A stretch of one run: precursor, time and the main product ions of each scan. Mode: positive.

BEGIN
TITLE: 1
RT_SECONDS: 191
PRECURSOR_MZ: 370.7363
80.0528/16
87.0411/8
89.0578/100
131.0642/8
133.0632/8
133.0852/68
134.0931/9
144.0407/11
144.0748/17
146.0904/17
155.1021/25
166.0875/12
177.0964/8
177.1153/12
178.1170/9
188.0595/7
188.0998/28
199.1265/24
210.9727/9
212.9151/9
221.1383/40
235.1221/9
239.1647/9
242.8804/8
243.1479/8
254.8820/8
265.1089/8
289.9775/10
291.1073/13
294.1385/10
308.7327/10
309.0012/9
309.1834/11
358.8329/9
362.2247/37
369.1574/8
END

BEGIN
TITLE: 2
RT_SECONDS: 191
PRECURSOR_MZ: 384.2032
90.0616/4
119.0024/3
124.0816/4
126.1275/3
133.0884/3
134.0932/4
144.0744/3
157.1013/4
159.0434/3
163.0613/3
166.0803/4
177.1143/3
188.0112/4
188.1022/4
195.0781/2
206.1144/3
232.0964/2
240.8927/3
258.0642/3
263.0036/5
270.0998/3
303.0896/3
309.1837/2
316.1810/3
349.1898/3
352.8828/4
365.1232/3
373.2066/5
373.7205/6
381.6961/6
382.2018/4
384.2038/100
END

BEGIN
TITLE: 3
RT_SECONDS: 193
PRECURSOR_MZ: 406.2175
89.0578/21
133.0842/14
134.0867/3
144.0764/7
166.0877/9
175.0917/4
178.1113/2
188.1009/7
189.1060/3
207.0944/4
210.1222/3
221.1359/5
236.9394/3
254.1181/3
254.1421/2
287.1472/3
291.9586/2
298.1608/2
299.8311/3
312.0843/2
339.2204/4
382.1992/2
382.2337/3
403.6607/3
403.7041/15
404.2069/3
406.2169/100
END

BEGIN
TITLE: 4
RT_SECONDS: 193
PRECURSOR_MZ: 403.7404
89.0580/20
133.0854/82
134.0924/12
144.0743/11
145.0179/11
156.0998/11
166.0870/23
177.1099/17
183.0842/11
188.1003/48
189.0449/17
207.0488/10
210.1185/43
211.1113/10
218.0915/16
232.1348/26
233.0645/10
254.1416/20
262.1245/9
276.1565/18
349.2075/11
359.1804/10
373.2098/11
374.2299/9
381.2000/14
381.6989/17
395.2282/100
395.7284/31
396.2268/11
END

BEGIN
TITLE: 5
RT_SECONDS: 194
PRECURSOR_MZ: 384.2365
80.0549/7
87.0411/10
89.0581/93
90.0616/5
91.0735/5
99.9844/3
102.0664/16
111.0751/5
117.0927/4
119.0833/3
124.0807/17
131.0690/10
133.0854/100
134.0883/3
146.0921/5
148.0620/3
154.1489/3
155.0986/39
164.0678/3
164.1026/3
168.1071/5
177.1124/35
178.1161/4
190.1159/3
195.1230/4
199.1255/11
215.0677/3
221.1378/12
224.9700/4
243.1553/3
255.0692/3
265.0917/3
327.2022/5
341.0521/3
351.1986/3
361.0071/3
END

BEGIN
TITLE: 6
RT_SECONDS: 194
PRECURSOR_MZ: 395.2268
80.0531/6
81.0406/7
87.0436/19
89.0581/100
124.0788/7
133.0836/56
135.0968/6
141.1009/6
144.0765/47
152.1025/6
155.0988/5
163.0261/6
166.0312/7
166.0911/36
177.1117/21
178.1124/6
188.1034/20
199.1138/6
207.9943/7
210.1161/17
211.1164/6
221.1366/22
232.1269/26
243.1411/8
264.9119/7
277.1117/6
281.0935/6
288.3176/8
314.7881/6
327.2077/7
333.0894/6
353.2260/6
354.2238/7
356.7303/6
373.2107/7
395.2311/11
END

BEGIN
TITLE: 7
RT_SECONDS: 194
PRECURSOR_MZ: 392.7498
80.0518/8
84.9611/6
89.0580/100
102.0675/17
131.0696/8
133.0846/70
134.0907/7
140.0687/6
144.0753/18
146.0938/9
155.0952/20
175.0947/7
177.1114/32
187.0710/7
188.1017/23
199.1256/33
207.1195/8
208.1374/13
210.1133/12
221.1412/26
243.1518/24
248.0433/8
283.1790/13
309.1876/6
314.1067/6
353.2118/6
360.8022/9
362.2216/9
384.0672/9
384.2482/27
386.2072/7
391.1980/12
END

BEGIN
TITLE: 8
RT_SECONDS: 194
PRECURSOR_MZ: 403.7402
89.0591/100
130.0680/19
133.0853/74
144.0751/64
161.0799/14
166.0882/86
177.1128/37
188.1030/74
189.0437/18
200.0862/24
207.0531/15
210.1170/84
220.1183/14
221.0731/15
233.0553/18
237.0169/13
240.1151/17
245.1225/14
251.0912/13
269.9409/14
297.1590/18
301.2244/16
320.9503/19
371.1904/14
374.2334/31
381.2165/14
381.4272/17
393.2405/15
395.2269/69
395.7314/34
396.2251/19
402.1820/14
END

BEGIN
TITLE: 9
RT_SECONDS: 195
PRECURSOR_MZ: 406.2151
89.0596/4
103.0358/5
124.0833/5
133.0923/4
139.1161/4
144.0717/4
166.0725/5
187.0877/5
188.1049/9
209.0309/4
211.1225/7
240.0390/5
245.1194/4
256.1017/4
256.1276/4
283.1728/3
289.0975/6
289.9398/3
299.9699/6
307.1295/4
327.0975/3
333.1668/4
350.4175/4
360.0795/3
371.1790/6
373.2357/3
383.2219/4
387.0769/10
397.3499/5
399.1601/4
403.7082/4
404.2142/4
406.2183/100
END

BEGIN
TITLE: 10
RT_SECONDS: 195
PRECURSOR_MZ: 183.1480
95.0470/4
97.9665/8
119.9510/2
121.9807/3
126.9566/2
127.0110/3
131.9698/3
141.9548/3
156.1361/100
157.1403/2
159.9683/18
161.0989/3
165.1247/3
165.1582/2
173.0766/3
179.1081/3
183.1473/61
END

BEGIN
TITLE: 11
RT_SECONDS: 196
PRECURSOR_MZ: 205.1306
134.0312/6
134.9451/4
159.0058/6
160.0856/4
172.0468/7
172.0764/6
178.1210/30
179.1230/7
180.0414/6
180.9826/5
185.0376/8
194.0421/7
201.0556/6
202.0246/7
203.0443/24
205.1291/100
END

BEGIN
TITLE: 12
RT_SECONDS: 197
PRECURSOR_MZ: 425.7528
89.0578/63
126.0928/8
133.0857/100
144.0774/21
166.0897/57
174.0741/7
188.1029/27
203.0871/7
210.1155/42
221.1386/13
225.0798/7
232.0668/7
232.1358/21
233.0697/11
235.0595/9
237.0593/7
240.1107/7
254.1431/31
262.1190/7
265.1636/9
267.1012/8
276.1602/12
298.1693/12
309.2027/7
360.1668/9
373.7026/7
387.3167/11
399.8353/7
413.0771/7
417.1762/10
417.2389/58
417.7404/22
418.7382/12
END

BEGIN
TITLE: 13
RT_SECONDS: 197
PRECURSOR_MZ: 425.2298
89.0581/63
99.9820/27
103.0359/28
119.0849/27
133.0242/25
133.0867/87
146.0462/23
166.0896/26
177.0698/25
177.1097/62
188.1028/100
195.0867/31
196.0851/39
207.0665/31
210.1148/63
217.1061/28
232.1300/100
251.0881/36
254.1217/31
254.1421/32
265.1637/38
279.1137/25
283.1657/29
300.1464/31
311.1677/33
321.1190/25
339.1698/25
343.9716/27
347.1618/24
380.2032/31
388.1316/29
405.0637/31
414.7581/54
417.2454/53
417.7381/50
422.8457/29
END

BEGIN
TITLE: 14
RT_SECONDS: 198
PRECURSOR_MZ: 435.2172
87.0421/7
89.0384/9
103.0385/19
105.0683/11
123.0762/10
127.0947/8
130.0655/9
133.0840/20
144.0752/8
145.1016/8
148.0043/8
166.0826/9
167.0862/13
173.0833/10
191.0365/8
197.0788/7
205.1023/8
227.2041/7
235.0209/10
235.1176/12
251.0848/8
271.0915/10
273.0443/13
273.1209/7
320.1323/9
326.6613/10
349.1840/8
391.1607/10
398.2181/9
409.4819/7
411.9839/8
413.0434/9
417.2629/7
432.7274/9
433.2188/10
435.2161/100
END

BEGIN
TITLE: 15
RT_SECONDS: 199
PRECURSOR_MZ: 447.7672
89.0594/89
131.0742/17
133.0851/100
134.0873/15
166.0915/25
171.0320/12
177.1090/40
188.1047/48
189.0424/29
199.1234/13
204.9898/13
207.0523/18
210.1156/14
221.1342/32
222.0710/14
232.0602/15
240.1245/23
254.1324/23
262.1277/15
269.1282/13
276.1551/13
277.0927/24
299.7717/19
321.1967/19
331.1783/15
334.3809/14
425.2299/28
437.2812/13
439.2584/31
439.7495/15
440.2526/20
END

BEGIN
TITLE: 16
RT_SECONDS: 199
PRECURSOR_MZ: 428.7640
80.0533/24
87.0430/12
88.9555/6
89.0582/100
90.0602/8
101.0613/5
102.0669/13
117.0891/12
124.0819/22
133.0845/61
141.0677/3
146.0938/14
155.0976/32
161.1340/3
164.0975/4
168.1084/9
177.1131/21
191.0943/4
199.1212/7
203.1416/5
207.0477/3
208.1311/5
208.9771/3
212.1265/6
219.1216/5
221.1370/19
232.1198/5
243.1474/9
245.1410/6
255.0098/5
265.1633/9
362.1254/6
364.8947/4
376.9793/5
377.0417/4
391.2267/6
END

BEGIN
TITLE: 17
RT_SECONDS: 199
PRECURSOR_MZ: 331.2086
133.1029/5
149.0565/2
176.9961/2
193.1455/4
225.1243/4
225.8929/2
227.2030/2
228.8441/2
239.1066/3
241.0885/2
259.1633/2
270.9300/2
281.0738/2
284.8896/2
288.9706/2
294.1781/3
304.9013/3
308.7936/5
314.1938/3
315.1668/2
320.9150/2
329.1475/2
329.1894/11
331.2092/100
END

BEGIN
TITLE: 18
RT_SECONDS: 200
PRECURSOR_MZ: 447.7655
80.0528/10
89.0591/100
102.0668/21
133.0853/71
141.0001/11
144.0190/14
164.0781/10
166.0870/19
177.0991/16
177.1125/18
188.1002/12
199.1336/17
210.1163/54
222.1378/10
232.1327/21
243.1568/11
254.1430/41
276.1574/11
280.9954/12
309.1895/24
327.0952/10
331.2250/10
369.1949/11
421.2327/11
428.7643/10
436.7787/10
439.2135/14
439.2548/56
439.7850/13
440.2631/11
END

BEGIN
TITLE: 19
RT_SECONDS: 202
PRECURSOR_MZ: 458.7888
87.0397/14
89.0583/51
124.0751/8
133.0855/100
155.0977/8
166.0856/15
177.1107/45
178.1158/10
188.1017/36
196.0392/7
205.0798/7
210.1152/12
221.1349/26
239.1456/9
243.1632/12
251.0822/7
265.1599/19
283.1743/9
300.2986/9
306.9909/6
311.1643/11
311.2859/7
327.2035/8
336.1538/6
367.0162/7
397.6844/8
398.0786/13
407.7990/11
415.9677/11
417.1181/7
419.2287/6
427.0155/9
442.1560/7
450.2758/11
457.2361/22
END

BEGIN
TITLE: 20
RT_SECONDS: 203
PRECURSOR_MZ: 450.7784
80.0545/4
87.0441/11
89.0581/100
102.0692/5
116.0762/5
117.0875/4
122.0927/4
124.0796/18
133.0842/69
134.0855/4
146.0972/14
155.0984/13
156.0991/3
167.0100/4
175.0883/4
177.1114/57
183.0891/4
186.1151/4
193.1544/4
199.1199/5
210.8982/4
220.1193/4
221.1450/11
222.1582/4
238.1218/4
243.1533/4
244.1351/6
248.9458/5
287.9162/6
343.0729/3
346.1490/7
347.0343/3
350.3524/3
405.1900/4
431.7075/7
449.2389/5
END

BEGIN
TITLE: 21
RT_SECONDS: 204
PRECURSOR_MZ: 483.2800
87.0428/10
89.0590/94
102.0674/12
105.0684/7
111.0724/7
122.0639/6
124.0781/10
133.0842/100
134.0863/9
142.0894/6
144.0792/33
146.0898/11
155.0969/20
166.0893/42
175.0932/13
177.1108/50
179.1275/7
188.0842/10
188.1057/25
199.1277/29
210.1133/23
221.1378/27
232.1290/37
243.1219/6
243.1556/14
254.1420/21
283.1640/8
284.1728/7
301.3193/7
337.2255/8
422.1085/8
439.6891/6
463.1343/6
472.7898/25
480.2173/14
481.2301/6
END

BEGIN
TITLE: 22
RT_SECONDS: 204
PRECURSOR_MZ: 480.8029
87.0427/9
89.0587/100
102.0688/8
124.0806/32
133.0855/73
151.0957/11
155.0967/8
164.1060/7
166.0821/18
167.0970/11
168.1078/11
177.1115/43
185.9864/10
188.1005/44
200.0911/14
221.1597/9
242.1163/8
243.1545/11
249.0299/10
252.1636/8
254.1343/10
263.1456/8
286.0402/8
321.2349/7
441.2973/8
459.0802/11
472.2942/16
477.9501/9
479.1958/8
479.2442/63
479.2845/8
480.8078/9
END

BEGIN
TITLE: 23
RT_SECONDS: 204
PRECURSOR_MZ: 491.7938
87.0365/14
89.0443/24
89.0607/59
90.0628/13
124.0842/16
131.0850/12
133.0858/100
134.0930/18
144.0754/28
166.0859/13
177.1113/56
188.1041/21
199.1202/15
210.1090/13
218.0988/14
221.1362/26
251.0822/15
254.1419/35
257.0601/12
263.1273/12
271.1165/12
275.1495/16
276.1609/13
321.6934/14
365.1500/20
414.0295/12
462.7197/12
472.2820/25
473.1799/13
473.3021/12
480.2623/12
483.2760/49
483.7798/40
491.7938/39
END

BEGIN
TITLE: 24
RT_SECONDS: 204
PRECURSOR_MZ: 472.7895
89.0580/100
102.0692/18
107.0433/6
111.0720/7
133.0852/100
134.0910/11
136.0931/5
146.0912/11
155.0949/20
159.0917/5
168.1040/6
177.1125/32
183.1112/6
199.1228/11
203.0919/7
209.1331/5
221.1379/39
229.0969/6
243.1496/13
265.1711/15
279.1021/5
283.1808/6
284.1872/6
309.1819/8
315.1175/6
328.2063/6
337.8345/5
355.1455/7
373.0724/7
389.1712/7
395.1996/6
411.2425/6
439.2572/5
450.7740/5
461.2607/5
471.2519/9
END

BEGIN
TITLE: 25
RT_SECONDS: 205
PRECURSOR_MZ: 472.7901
80.0539/11
87.0456/5
89.0582/55
124.0803/8
133.0843/100
134.0870/14
140.0658/7
146.0936/7
155.0972/16
156.0996/5
164.1056/6
166.0905/7
168.1051/6
177.0748/5
177.1087/36
193.0357/6
199.1285/29
221.1407/25
225.0796/6
243.1227/6
243.1518/7
251.0796/5
280.9981/5
283.1088/6
283.1798/5
297.1823/5
298.1603/7
309.1331/5
310.9924/5
338.1340/7
373.0566/6
380.0097/5
386.1889/5
423.1209/5
455.2479/7
471.1470/6
END

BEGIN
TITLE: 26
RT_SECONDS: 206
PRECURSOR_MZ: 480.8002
89.0580/78
90.0607/16
102.0677/13
103.0339/13
122.0599/16
124.0784/11
133.0838/100
144.0752/38
146.0909/7
155.1017/19
163.0878/10
166.0874/9
172.0939/8
177.1095/52
178.0919/7
181.0815/9
195.1422/7
199.1277/27
221.1085/11
221.1419/11
222.1425/9
224.0910/11
232.1386/18
242.1370/10
256.0978/8
276.1597/14
284.1788/12
308.1247/10
313.1844/8
327.1934/7
337.1999/9
357.0417/8
406.7644/8
434.7986/9
476.2412/9
478.2631/11
END

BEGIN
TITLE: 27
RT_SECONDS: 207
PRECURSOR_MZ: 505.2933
89.0582/82
90.0604/13
102.0681/6
120.0751/5
124.0821/11
133.0853/100
144.0751/18
145.0814/7
166.0873/11
175.0893/8
177.1115/30
178.1155/7
188.1026/22
199.1259/11
200.1258/7
210.0804/6
210.1223/18
221.1366/29
222.0733/6
232.1329/6
239.1447/9
243.1473/10
254.1440/11
263.0796/7
265.1629/14
329.0599/5
369.8226/7
384.2269/7
444.1927/6
494.8036/13
502.2639/5
505.2997/13
END

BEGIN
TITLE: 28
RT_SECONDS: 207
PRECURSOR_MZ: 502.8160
87.0457/10
89.0579/80
102.0694/23
133.0854/100
144.0732/62
155.0976/37
166.0918/15
175.0998/8
177.1140/22
178.1134/13
188.1034/20
192.0730/8
199.1264/15
210.1122/16
217.8195/9
221.1349/25
222.1386/11
232.1342/8
239.1176/8
243.0695/9
254.1482/8
265.1338/11
265.1647/16
274.1781/9
276.1584/9
282.7977/9
284.1352/8
397.2451/9
398.2424/8
411.1681/9
412.9221/12
415.2545/8
422.8479/10
501.2483/28
END

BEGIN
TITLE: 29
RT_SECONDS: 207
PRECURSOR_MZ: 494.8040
80.0542/14
87.0420/23
89.0578/78
90.0632/14
102.0364/10
102.0662/15
111.0733/7
115.9570/6
124.0838/6
133.0842/100
135.0553/6
142.0762/7
147.0978/7
155.0986/29
168.1023/6
175.0837/5
177.1095/68
179.9466/8
190.1197/15
199.1266/55
210.1233/8
221.1363/38
223.1341/6
243.1542/17
265.1651/15
268.0976/6
294.1213/9
328.2176/5
333.3568/5
397.1857/9
409.1261/6
450.2748/5
472.2858/5
483.2772/9
493.2895/10
END

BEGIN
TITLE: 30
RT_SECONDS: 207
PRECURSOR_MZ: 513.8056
87.0421/10
89.0579/100
117.0889/11
118.0916/9
133.0841/47
144.0756/23
151.0652/11
166.0675/9
166.0890/17
177.1110/32
188.1045/35
210.1143/40
221.1413/12
232.0471/9
232.1268/43
243.1429/9
254.1427/31
265.1667/9
283.1707/13
288.1688/10
298.1716/10
298.6798/9
321.1299/9
384.0466/9
391.2189/9
494.3047/14
494.8219/13
498.4347/10
502.8271/22
505.2648/39
505.2977/86
505.7961/39
512.1969/10
513.7985/39
END

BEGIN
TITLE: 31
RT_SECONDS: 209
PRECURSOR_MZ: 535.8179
89.0604/86
90.0617/17
117.0939/12
131.0667/14
133.0854/100
144.0750/23
155.0953/11
175.1008/12
177.1126/44
178.1147/11
188.1030/20
210.1158/32
221.1117/14
230.1531/15
233.0662/13
254.1369/22
283.1619/12
320.1914/20
342.1905/12
425.1079/12
435.2309/12
461.1943/12
499.2409/11
505.7792/13
506.2922/17
516.7449/11
525.3437/13
527.2966/68
527.8114/35
533.8480/18
534.2238/11
535.8177/38
END

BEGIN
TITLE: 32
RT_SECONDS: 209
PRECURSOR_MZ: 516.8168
80.0538/14
87.0472/7
89.0578/64
90.0612/7
102.0674/16
111.0715/15
124.0781/20
133.0845/76
134.0871/10
155.0989/23
163.0373/6
168.1066/25
175.0924/13
177.1113/100
193.1330/6
199.1258/19
200.0856/6
208.0192/6
218.0908/8
221.1358/22
222.1402/11
239.1216/8
243.1504/9
267.1403/7
301.1048/7
308.1765/8
353.1251/7
353.2086/9
375.1463/12
422.1380/6
434.1218/6
459.2974/6
489.2289/7
490.7857/7
503.2946/7
513.8154/8
END

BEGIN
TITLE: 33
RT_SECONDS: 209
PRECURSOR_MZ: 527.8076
80.0515/7
89.0589/100
90.0626/18
107.0680/8
133.0851/65
134.0886/21
144.0711/8
166.0905/12
177.1123/25
178.1182/16
188.1025/28
210.1135/26
211.1207/13
221.1398/32
222.1536/12
225.0647/8
232.1281/32
239.1450/7
240.0730/7
241.1486/8
249.0146/7
261.1268/15
265.1153/12
265.1660/12
266.1681/8
294.0415/8
309.1974/9
309.9688/8
310.1864/8
320.6808/7
343.1682/8
353.2174/10
465.1669/8
474.5799/7
481.8019/7
524.7747/7
END

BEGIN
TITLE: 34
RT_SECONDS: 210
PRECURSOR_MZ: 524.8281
89.0578/36
103.0766/7
114.0673/8
126.0644/9
131.0713/28
133.0840/100
134.0881/16
153.0821/7
155.1011/9
168.1023/9
177.1137/42
188.1068/11
207.1215/13
210.1103/10
210.9647/8
214.9828/11
243.1471/9
249.9818/10
254.1347/10
265.1645/26
266.1653/9
279.1416/15
286.1565/10
292.1368/8
305.1476/8
332.1122/10
370.1418/9
400.9355/7
431.9488/11
442.7998/7
452.7702/12
487.5374/12
494.3170/17
505.2816/7
517.3263/10
523.2772/23
END

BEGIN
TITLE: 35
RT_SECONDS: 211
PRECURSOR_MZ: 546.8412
87.0433/23
89.0582/84
102.0675/17
131.0689/12
133.0840/100
134.0887/11
144.0769/18
166.0606/8
166.0899/32
177.1147/82
188.1064/19
189.0889/8
199.1066/10
221.1376/24
222.0845/9
232.1286/35
239.1210/9
247.0160/8
254.1397/21
287.1348/10
353.2103/9
362.9839/7
371.8680/8
374.9396/8
377.1242/7
494.0006/8
535.2285/8
544.2792/11
545.2932/34
END

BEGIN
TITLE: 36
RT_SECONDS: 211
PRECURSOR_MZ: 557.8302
80.0543/11
88.0411/9
89.0578/68
131.0702/16
133.0845/100
144.0764/29
166.0903/41
177.1137/33
187.1044/10
188.1032/12
199.1275/11
210.1197/9
231.0612/10
232.1240/12
243.1462/10
254.1458/14
265.1550/12
276.1577/39
296.1875/9
298.1674/10
316.1964/9
368.1165/9
372.2535/9
386.2244/9
450.2928/9
453.2662/9
461.1306/9
480.2952/9
538.8340/9
546.8466/19
549.3235/52
549.8238/33
550.3223/13
555.3523/21
555.8600/19
557.8259/51
END

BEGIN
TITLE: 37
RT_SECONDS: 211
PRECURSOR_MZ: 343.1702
85.0654/5
146.0625/6
171.1027/6
181.0605/5
226.8803/8
229.1046/4
233.0319/7
252.1273/7
257.0665/5
258.9288/5
259.1762/4
266.0101/5
277.1817/5
281.0946/5
283.1487/5
292.1820/8
294.1098/8
295.0384/7
297.1638/5
307.1887/7
343.1708/100
END

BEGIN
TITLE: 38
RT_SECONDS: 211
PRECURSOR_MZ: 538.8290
80.0545/9
89.0585/75
102.0677/14
117.8947/6
131.0680/13
133.0847/100
134.0881/13
144.0740/5
146.0948/13
153.0863/6
155.0958/10
175.0920/15
177.1096/55
183.0360/5
190.0431/5
199.0976/5
199.1245/33
221.1395/21
243.1518/12
265.1652/10
353.2146/5
373.2325/5
381.0887/6
441.2610/7
485.1417/6
494.8102/5
495.2422/5
506.3052/6
516.3149/5
519.8384/5
526.9480/7
527.2987/13
529.9351/5
536.7637/5
536.8216/6
537.2734/5
END

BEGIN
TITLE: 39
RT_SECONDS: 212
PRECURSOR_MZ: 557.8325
80.0516/7
89.0583/59
133.0857/77
134.0879/8
144.0752/21
166.0937/12
177.1096/46
188.1062/36
210.1237/21
218.0989/10
219.1179/13
222.1487/7
232.1346/22
241.1332/10
254.1426/39
276.1546/18
298.1680/8
397.2374/7
409.1642/11
483.2785/9
483.7770/11
524.8213/7
538.3607/10
546.8348/39
547.3283/18
547.8453/10
549.3191/52
549.8204/41
550.3254/40
555.3586/15
555.8457/10
557.8285/100
END

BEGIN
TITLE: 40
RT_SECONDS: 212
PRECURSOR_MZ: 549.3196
87.0425/35
89.0593/96
103.0354/10
133.0842/100
144.0745/25
155.1045/13
166.0865/23
177.1133/60
188.0635/14
188.1003/35
193.0507/8
210.1162/33
221.1399/20
232.1291/21
250.1125/11
252.8575/8
254.1411/29
255.1517/8
272.1508/10
274.1777/8
276.1541/16
283.1784/13
298.1668/9
303.1529/11
353.2144/14
377.0602/9
509.2167/12
515.2065/8
524.8320/8
532.7957/8
539.3030/10
547.3351/10
549.3124/13
END

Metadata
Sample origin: Homo sapiens
Instrument: maXis impact HD
Run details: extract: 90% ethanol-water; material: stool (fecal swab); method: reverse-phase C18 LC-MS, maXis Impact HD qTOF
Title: American Gut Phase 1 - Metabolomics
Accession: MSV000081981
